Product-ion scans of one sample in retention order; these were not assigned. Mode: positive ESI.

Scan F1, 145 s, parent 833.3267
ms2 <- data.frame(moz = c(829.357, 827.792, 823.332, 787.650, 770.334, 691.263, 530.209, 528.189, 476.134, 367.140, 366.140, 366.087, 308.102, 292.097, 274.092, 230.072, 211.136, 204.084, 186.066, 168.067, 151.039, 138.053),
  abundance = c(6, 6, 6, 8, 9, 6, 6, 12, 5, 8, 62, 13, 7, 14, 18, 6, 6, 100, 7, 25, 6, 24))

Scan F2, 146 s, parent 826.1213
ms2 <- data.frame(moz = c(623.032, 622.021, 594.635, 532.293, 495.216, 460.088, 366.149, 325.091, 292.098, 206.107, 205.095, 204.090, 197.046, 189.071, 188.072, 188.028, 187.122, 168.061, 146.055, 139.058, 138.049),
  abundance = c(25, 100, 7, 6, 6, 6, 7, 5, 7, 6, 24, 22, 8, 14, 38, 6, 6, 12, 11, 10, 18))

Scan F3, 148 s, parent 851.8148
ms2 <- data.frame(moz = c(819.260, 693.311, 658.249, 657.251, 529.191, 528.199, 454.161, 367.141, 366.141, 292.100, 275.093, 274.093, 274.059, 256.083, 243.119, 229.155, 214.071, 205.093, 204.085, 197.044, 186.076, 184.059, 179.037, 170.076, 168.068, 167.034, 145.057, 138.048),
  abundance = c(5, 5, 6, 13, 5, 12, 14, 25, 98, 51, 32, 100, 9, 8, 5, 18, 5, 17, 90, 7, 16, 6, 7, 5, 27, 13, 7, 6))

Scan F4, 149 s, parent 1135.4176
ms2 <- data.frame(moz = c(1077.412, 819.270, 690.247, 659.226, 658.239, 657.240, 657.121, 528.189, 454.161, 369.144, 367.148, 366.139, 293.109, 292.103, 275.097, 274.095, 274.049, 204.086, 197.047, 186.070, 163.058, 138.055),
  abundance = c(7, 4, 5, 4, 14, 62, 5, 12, 12, 4, 11, 64, 19, 100, 15, 100, 4, 40, 5, 4, 6, 5))

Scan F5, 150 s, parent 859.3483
ms2 <- data.frame(moz = c(735.329, 706.356, 705.349, 704.350, 690.259, 536.248, 535.240, 532.266, 528.193, 431.209, 407.176, 367.131, 366.140, 325.116, 292.106, 274.090, 256.083, 205.089, 204.087, 186.077, 174.097, 173.092, 168.067, 167.035, 163.060, 145.052, 138.056, 126.055),
  abundance = c(6, 5, 12, 49, 7, 5, 9, 8, 15, 5, 6, 8, 41, 16, 16, 18, 5, 8, 100, 9, 6, 19, 5, 5, 69, 15, 14, 5))

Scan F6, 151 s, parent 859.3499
ms2 <- data.frame(moz = c(852.294, 705.349, 704.343, 690.250, 616.266, 535.240, 533.263, 532.269, 528.198, 501.268, 454.218, 431.211, 368.145, 367.138, 366.141, 325.113, 274.141, 274.094, 205.089, 204.086, 186.075, 173.090, 168.067, 164.064, 163.060, 145.050, 138.051, 126.055),
  abundance = c(6, 17, 63, 5, 4, 6, 6, 14, 18, 6, 11, 6, 4, 9, 48, 13, 6, 10, 11, 100, 6, 31, 19, 6, 69, 12, 4, 7))

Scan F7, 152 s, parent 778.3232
ms2 <- data.frame(moz = c(706.379, 705.333, 704.349, 532.264, 528.193, 502.266, 501.253, 454.222, 447.265, 431.204, 409.172, 367.151, 366.138, 329.178, 325.105, 274.146, 205.092, 204.087, 204.033, 197.044, 186.077, 186.048, 173.092, 168.065, 163.061, 145.051, 138.055, 126.054),
  abundance = c(5, 14, 32, 7, 14, 10, 9, 8, 6, 15, 5, 10, 51, 6, 8, 13, 18, 100, 9, 7, 19, 6, 42, 15, 49, 15, 22, 17))

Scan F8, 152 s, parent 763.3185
ms2 <- data.frame(moz = c(735.339, 705.359, 704.348, 704.125, 690.267, 532.265, 528.189, 501.274, 437.214, 431.228, 366.143, 329.180, 325.121, 295.104, 274.144, 249.174, 241.062, 205.096, 204.087, 186.083, 173.092, 168.065, 164.064, 163.061, 145.051, 138.055, 127.043, 126.051),
  abundance = c(4, 15, 35, 4, 6, 10, 11, 12, 5, 5, 15, 5, 5, 12, 9, 5, 6, 8, 100, 8, 32, 9, 5, 29, 11, 12, 6, 6))

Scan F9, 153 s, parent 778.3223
ms2 <- data.frame(moz = c(705.342, 704.343, 532.255, 528.194, 501.269, 454.212, 431.222, 367.143, 366.137, 329.176, 325.110, 274.141, 205.085, 204.086, 186.073, 173.091, 168.066, 163.058, 145.051, 138.057, 127.038),
  abundance = c(13, 34, 10, 6, 8, 5, 5, 5, 22, 5, 6, 11, 9, 100, 7, 39, 12, 24, 12, 9, 6))

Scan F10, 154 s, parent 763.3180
ms2 <- data.frame(moz = c(706.329, 705.345, 704.344, 532.258, 528.195, 501.267, 368.133, 366.138, 329.179, 324.129, 295.098, 274.137, 205.093, 204.087, 186.075, 174.093, 173.092, 168.066, 163.060, 145.050, 138.055, 127.040, 126.056, 115.038),
  abundance = c(4, 14, 33, 10, 7, 8, 5, 15, 7, 6, 4, 7, 11, 100, 11, 4, 42, 17, 36, 12, 7, 5, 13, 5))

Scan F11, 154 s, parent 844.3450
ms2 <- data.frame(moz = c(705.353, 704.351, 690.256, 532.234, 528.194, 501.266, 454.219, 437.198, 431.203, 390.107, 369.122, 368.130, 366.142, 324.147, 308.115, 307.117, 295.099, 295.042, 274.087, 204.087, 192.074, 173.092, 168.067, 164.058, 163.059, 163.018, 145.049, 133.048),
  abundance = c(33, 35, 6, 7, 14, 21, 7, 6, 8, 6, 6, 30, 40, 7, 6, 11, 9, 6, 6, 100, 6, 13, 14, 6, 58, 6, 12, 7))

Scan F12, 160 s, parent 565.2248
ms2 <- data.frame(moz = c(385.224, 385.148, 349.139, 305.150, 250.069, 241.126, 223.113, 199.108, 197.126, 195.111, 176.111, 151.125, 145.049, 135.103, 134.096, 127.039, 86.097),
  abundance = c(4, 9, 9, 7, 5, 5, 9, 5, 29, 7, 5, 4, 7, 14, 100, 5, 4))

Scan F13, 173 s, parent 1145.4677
ms2 <- data.frame(moz = c(983.403, 822.354, 821.379, 661.309, 660.365, 659.304, 623.300, 578.241, 528.323, 498.260, 497.260, 366.154, 348.147, 307.093, 274.089, 265.112, 264.162, 233.150, 205.093, 204.087, 186.081, 120.072),
  abundance = c(8, 7, 16, 6, 5, 11, 6, 6, 7, 22, 100, 8, 9, 5, 14, 7, 5, 9, 7, 7, 5, 6))

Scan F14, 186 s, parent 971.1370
ms2 <- data.frame(moz = c(623.035, 622.029, 471.139, 352.111, 351.122, 350.118, 333.089, 204.087, 192.045, 175.057, 174.056, 160.040, 106.066),
  abundance = c(16, 100, 6, 7, 10, 66, 5, 4, 9, 5, 17, 18, 22))

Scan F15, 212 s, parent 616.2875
ms2 <- data.frame(moz = c(441.189, 265.151, 178.057, 177.054, 145.028),
  abundance = c(8, 5, 11, 100, 12))

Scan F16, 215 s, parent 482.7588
ms2 <- data.frame(moz = c(426.212, 425.217, 353.189, 322.211, 308.198, 308.147, 305.183, 291.169, 290.188, 237.126, 234.118, 229.150, 226.118, 220.097, 217.089, 215.139, 193.050, 188.139, 187.143, 185.082, 178.058, 177.054, 176.088, 163.041, 160.043, 145.032, 136.080, 86.095),
  abundance = c(8, 16, 12, 43, 64, 8, 11, 14, 12, 7, 9, 7, 14, 36, 8, 33, 8, 9, 82, 7, 22, 100, 8, 10, 7, 12, 7, 11))

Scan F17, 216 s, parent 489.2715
ms2 <- data.frame(moz = c(364.789, 265.086, 263.131, 241.143, 231.138, 227.138, 211.147, 200.145, 199.144, 180.119, 177.053, 171.151, 164.036, 155.115, 147.086, 145.030, 120.082, 119.071, 116.067, 98.096, 86.098),
  abundance = c(5, 6, 4, 5, 4, 18, 4, 8, 100, 4, 12, 6, 6, 8, 5, 5, 16, 4, 12, 10, 9))

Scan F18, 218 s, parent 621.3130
ms2 <- data.frame(moz = c(558.021, 541.013, 540.004, 477.988, 476.982, 475.991, 457.990, 455.986, 415.974, 413.972, 393.974, 352.951, 341.176, 331.957, 323.165, 313.178, 295.165, 293.153, 289.941, 279.130, 265.158, 263.139, 222.096, 220.114, 207.069, 187.142, 177.056, 116.071),
  abundance = c(36, 16, 100, 49, 9, 21, 9, 19, 20, 10, 21, 9, 9, 12, 19, 8, 25, 8, 10, 9, 9, 39, 9, 17, 10, 11, 40, 12))

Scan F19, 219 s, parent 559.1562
ms2 <- data.frame(moz = c(269.147, 262.072, 251.141, 216.075, 208.063, 191.058, 190.050, 177.056, 163.046, 162.056, 146.063, 135.115),
  abundance = c(9, 6, 7, 4, 16, 7, 41, 5, 8, 100, 7, 4))

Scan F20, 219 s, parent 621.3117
ms2 <- data.frame(moz = c(558.016, 541.012, 540.004, 477.983, 475.989, 455.987, 415.975, 413.976, 395.967, 393.975, 373.961, 353.954, 352.940, 351.957, 331.952, 329.964, 323.159, 295.164, 293.152, 290.923, 289.942, 279.132, 265.155, 263.137, 248.989, 220.119, 207.064, 177.057),
  abundance = c(31, 10, 100, 27, 23, 13, 12, 20, 6, 17, 8, 6, 8, 7, 7, 6, 7, 8, 10, 7, 6, 5, 8, 21, 7, 10, 5, 7))

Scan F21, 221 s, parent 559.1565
ms2 <- data.frame(moz = c(453.162, 382.241, 377.101, 297.075, 287.159, 286.186, 269.153, 255.069, 252.151, 251.133, 242.152, 229.154, 222.095, 209.132, 208.065, 208.041, 204.093, 202.107, 197.076, 194.027, 191.060, 190.048, 189.046, 188.031, 177.055, 163.057, 162.054, 146.057),
  abundance = c(10, 9, 7, 12, 19, 9, 18, 8, 11, 9, 8, 13, 7, 7, 13, 12, 9, 7, 7, 8, 12, 25, 10, 8, 22, 9, 100, 16))

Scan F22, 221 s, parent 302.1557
ms2 <- data.frame(moz = c(291.185, 256.122, 242.108, 228.136, 227.140, 226.110, 225.215, 216.122, 213.069, 205.106, 204.102, 190.089, 186.071, 185.069, 150.090, 147.045, 135.094, 131.049, 130.082, 123.120, 119.051, 118.065, 117.070, 111.079, 107.087, 86.092, 84.079),
  abundance = c(5, 6, 6, 5, 5, 5, 6, 8, 6, 5, 14, 6, 7, 6, 8, 100, 6, 5, 5, 7, 21, 12, 5, 6, 8, 5, 8))

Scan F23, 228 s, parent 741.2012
ms2 <- data.frame(moz = c(675.169, 675.125, 621.152, 585.131, 448.230, 442.095, 391.090, 379.079, 375.180, 351.110, 339.118, 337.124, 337.066, 314.158, 285.060, 283.057, 219.071, 213.123, 211.143, 207.062, 183.144, 178.058, 177.055, 165.114, 147.049, 145.026, 126.052, 84.078),
  abundance = c(5, 6, 7, 7, 4, 4, 4, 6, 5, 5, 10, 4, 5, 4, 6, 6, 5, 5, 6, 16, 4, 10, 100, 4, 6, 13, 4, 5))

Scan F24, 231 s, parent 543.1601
ms2 <- data.frame(moz = c(367.119, 335.112, 303.164, 297.194, 297.147, 285.231, 224.092, 213.128, 208.051, 206.044, 197.136, 193.063, 192.065, 191.029, 190.053, 177.058, 175.059, 174.057, 167.088, 162.056, 159.118, 147.063, 146.060, 141.022, 130.137, 127.038, 109.029, 83.064),
  abundance = c(5, 5, 7, 6, 6, 5, 5, 10, 6, 6, 8, 6, 18, 5, 9, 6, 9, 30, 5, 21, 7, 16, 100, 5, 5, 8, 10, 7))

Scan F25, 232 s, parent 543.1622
ms2 <- data.frame(moz = c(338.113, 310.184, 297.221, 285.176, 281.090, 279.213, 255.216, 254.164, 227.113, 225.142, 213.130, 208.062, 207.071, 199.145, 192.065, 190.054, 177.052, 175.057, 175.043, 174.052, 162.057, 147.062, 146.060, 145.030, 143.110, 120.082, 99.042, 95.050),
  abundance = c(5, 4, 10, 5, 6, 4, 4, 5, 4, 5, 4, 5, 6, 5, 23, 9, 12, 7, 5, 10, 21, 12, 100, 9, 5, 6, 6, 5))

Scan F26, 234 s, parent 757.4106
ms2 <- data.frame(moz = c(584.170, 381.222, 380.215, 379.211, 361.206, 344.182, 343.190, 325.184, 307.166, 297.193, 279.171, 268.072, 262.162, 261.163, 243.142, 239.104, 219.077, 215.138, 207.066, 190.059, 177.054, 145.066, 137.038, 121.064, 109.029, 101.072, 97.026, 93.075),
  abundance = c(6, 8, 31, 100, 7, 6, 10, 6, 10, 7, 6, 7, 6, 8, 6, 6, 7, 7, 20, 7, 12, 6, 6, 11, 10, 7, 7, 8))

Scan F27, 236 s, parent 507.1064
ms2 <- data.frame(moz = c(416.265, 331.067, 313.215, 301.121, 283.102, 274.056, 256.039, 230.052, 229.047, 228.047, 215.135, 156.080, 145.026, 143.085, 126.051, 126.026, 120.071),
  abundance = c(7, 13, 4, 4, 4, 4, 13, 4, 23, 100, 8, 5, 4, 5, 4, 5, 4))

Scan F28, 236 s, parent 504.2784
ms2 <- data.frame(moz = c(504.282, 462.273, 417.267, 416.265, 401.253, 331.087, 329.027, 296.114, 264.144, 263.135, 256.039, 247.121, 245.092, 229.049, 228.047, 215.136, 213.157, 207.068, 204.097, 197.088, 187.146, 177.055, 162.055, 138.067, 137.060, 120.082, 118.076, 116.073),
  abundance = c(13, 11, 8, 19, 11, 10, 7, 6, 7, 14, 18, 5, 8, 6, 100, 8, 14, 9, 7, 6, 7, 16, 6, 5, 9, 15, 5, 9))

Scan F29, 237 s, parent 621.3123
ms2 <- data.frame(moz = c(558.016, 541.009, 540.008, 477.991, 475.995, 457.985, 455.989, 415.969, 413.980, 393.968, 360.187, 359.181, 353.963, 341.177, 332.190, 331.952, 331.186, 313.174, 297.144, 289.947, 263.138, 245.117, 235.111, 218.102, 177.055, 125.992, 120.082, 116.074),
  abundance = c(26, 11, 100, 39, 18, 8, 21, 13, 20, 21, 5, 23, 6, 10, 6, 6, 62, 14, 6, 7, 32, 8, 7, 85, 18, 8, 6, 10))

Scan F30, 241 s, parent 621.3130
ms2 <- data.frame(moz = c(559.018, 558.014, 541.008, 540.006, 478.986, 477.987, 475.996, 457.981, 455.986, 415.966, 413.974, 395.964, 393.971, 359.184, 353.958, 351.958, 332.191, 331.957, 331.185, 313.174, 290.927, 289.940, 263.136, 245.115, 219.103, 218.102, 120.085, 116.072),
  abundance = c(11, 35, 22, 100, 7, 38, 17, 8, 16, 12, 15, 7, 20, 33, 14, 7, 13, 12, 79, 8, 10, 8, 30, 14, 14, 75, 9, 26))

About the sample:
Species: Mus musculus
Acquired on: maXis
Preparation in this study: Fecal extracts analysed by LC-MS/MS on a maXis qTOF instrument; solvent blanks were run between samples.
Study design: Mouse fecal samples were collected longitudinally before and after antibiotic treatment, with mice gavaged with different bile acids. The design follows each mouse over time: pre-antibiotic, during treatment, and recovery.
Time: week 1
Material: feces
Method: maXis qTOF, LC-MS/MS
Treatment: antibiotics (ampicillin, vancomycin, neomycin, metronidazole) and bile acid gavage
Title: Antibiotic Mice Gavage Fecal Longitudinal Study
